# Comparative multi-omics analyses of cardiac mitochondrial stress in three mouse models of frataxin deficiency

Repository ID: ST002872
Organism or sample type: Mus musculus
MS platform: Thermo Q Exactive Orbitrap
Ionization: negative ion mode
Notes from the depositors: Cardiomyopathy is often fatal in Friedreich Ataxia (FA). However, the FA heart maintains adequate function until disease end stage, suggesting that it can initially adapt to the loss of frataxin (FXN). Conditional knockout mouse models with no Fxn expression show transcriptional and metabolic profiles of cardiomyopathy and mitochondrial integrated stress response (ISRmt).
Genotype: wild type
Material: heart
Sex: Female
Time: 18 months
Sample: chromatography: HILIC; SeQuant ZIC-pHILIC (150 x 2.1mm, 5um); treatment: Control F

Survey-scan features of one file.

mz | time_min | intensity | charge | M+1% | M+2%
299.161 | 6.11 | 2.8e4 | - | - | -
311.049 | 6.11 | 2.1e4 | - | - | -
211.097 | 6.11 | 2.1e4 | - | - | -
174.019 | 6.11 | 1.8e4 | - | - | -
154.062 | 6.11 | 1.7e4 | - | - | -
280.036 | 6.11 | 1.6e4 | - | - | -
138.039 | 6.13 | 1.9e4 | - | - | -
145.025 | 6.13 | 1.8e4 | - | - | -
407.055 | 6.13 | 1.6e4 | - | - | -
131.054 | 6.13 | 1.5e4 | - | - | -
228.051 | 6.15 | 3.5e4 | - | - | -
243.052 | 6.15 | 3.0e4 | - | - | -
456.072 | 6.15 | 3.0e4 | - | - | -
85.029 | 6.17 | 1.3e5 | - | - | -
213.006 | 6.17 | 3.8e4 | - | - | -
429.050 | 6.17 | 3.1e4 | - | - | -
284.990 | 6.17 | 1.7e4 | - | - | -
207.066 | 6.17 | 1.5e4 | - | - | -
302.045 | 6.19 | 7.7e4 | - | - | -
213.998 | 6.19 | 2.1e4 | - | - | -
241.035 | 6.19 | 1.8e4 | - | - | -
193.062 | 6.19 | 1.6e4 | - | - | -
128.018 | 6.19 | 1.5e4 | - | - | -
187.109 | 6.19 | 1.5e4 | - | - | -
265.114 | 6.21 | 2.2e4 | - | - | -
249.149 | 6.21 | 1.7e4 | - | - | -
119.039 | 6.21 | 1.6e4 | - | - | -
213.124 | 6.23 | 1.1e5 | - | - | -
273.145 | 6.23 | 7.3e4 | - | - | -
195.087 | 6.23 | 4.5e4 | - | - | -
97.041 | 6.23 | 1.6e4 | - | - | -
135.056 | 6.23 | 1.5e4 | - | - | -
138.056 | 6.26 | 6.2e4 | - | - | -
263.116 | 6.26 | 4.8e4 | - | - | -
245.077 | 6.26 | 2.9e4 | - | - | -
121.040 | 6.28 | 2.8e4 | - | - | -
125.061 | 6.28 | 1.8e4 | - | - | -
190.965 | 6.28 | 1.7e4 | - | - | -
195.066 | 6.28 | 1.6e4 | - | - | -
159.041 | 6.28 | 1.5e4 | - | - | -
148.906 | 6.30 | 1.1e5 | - | - | -
379.101 | 6.30 | 3.1e4 | - | - | -
119.039 | 6.30 | 1.7e4 | - | - | -
165.055 | 6.32 | 2.8e4 | - | - | -
135.025 | 6.34 | 3.6e4 | - | - | -
346.055 | 6.34 | 2.0e4 | - | - | -
268.976 | 6.34 | 1.5e4 | - | - | -
183.041 | 6.34 | 1.5e4 | - | - | -
202.108 | 6.36 | 6.2e4 | - | - | -
359.046 | 6.36 | 3.5e4 | - | - | -
203.018 | 6.36 | 2.3e4 | - | - | -
136.028 | 6.38 | 7.5e4 | - | - | -
194.049 | 6.38 | 5.4e4 | - | - | -
375.054 | 6.38 | 4.2e4 | - | - | -
220.119 | 6.38 | 3.2e4 | - | - | -
277.043 | 6.38 | 2.7e4 | - | - | -
350.979 | 6.38 | 2.5e4 | - | - | -
157.013 | 6.38 | 2.3e4 | - | - | -
232.999 | 6.38 | 1.7e4 | - | - | -
171.008 | 6.40 | 9.8e4 | - | - | -
274.993 | 6.40 | 3.9e4 | - | - | -
177.048 | 6.40 | 2.2e4 | - | - | -
369.038 | 6.40 | 2.0e4 | - | - | -
178.880 | 6.42 | 1.0e5 | - | - | -
180.879 | 6.42 | 5.0e4 | - | - | -
194.987 | 6.42 | 4.8e4 | - | - | -
130.042 | 6.42 | 4.7e4 | - | - | -
173.005 | 6.42 | 3.3e4 | - | - | -
135.026 | 6.42 | 3.3e4 | - | - | -
135.035 | 6.42 | 3.3e4 | - | - | -
183.007 | 6.42 | 3.2e4 | - | - | -
164.994 | 6.42 | 3.1e4 | - | - | -
158.901 | 6.42 | 2.4e4 | - | - | -
93.009 | 6.42 | 2.3e4 | - | - | -
451.041 | 6.42 | 2.2e4 | - | - | -
107.025 | 6.42 | 2.1e4 | - | - | -
84.991 | 6.42 | 1.7e4 | - | - | -
299.037 | 6.44 | 1.0e5 | - | - | -
293.020 | 6.44 | 8.3e4 | - | - | -
375.023 | 6.44 | 8.1e4 | - | - | -
321.019 | 6.44 | 3.8e4 | - | - | -
397.005 | 6.44 | 2.8e4 | - | - | -
189.067 | 6.44 | 2.6e4 | - | - | -
217.021 | 6.44 | 2.4e4 | - | - | -
174.077 | 6.44 | 1.9e4 | - | - | -
175.025 | 6.44 | 1.7e4 | - | - | -
249.149 | 6.44 | 1.6e4 | - | - | -
190.072 | 6.47 | 9.6e4 | - | - | -
234.158 | 6.47 | 1.7e4 | - | - | -
143.054 | 6.47 | 1.5e4 | - | - | -
381.027 | 6.47 | 1.5e4 | - | - | -
98.967 | 6.49 | 8.2e4 | - | - | -
135.895 | 6.49 | 7.0e4 | - | - | -
100.961 | 6.49 | 5.2e4 | - | - | -
149.989 | 6.49 | 5.2e4 | - | - | -
130.042 | 6.49 | 5.2e4 | - | - | -
137.892 | 6.49 | 2.3e4 | - | - | -
155.874 | 6.49 | 2.1e4 | - | - | -
234.976 | 6.49 | 1.6e4 | - | - | -
210.054 | 6.51 | 2.3e4 | - | - | -
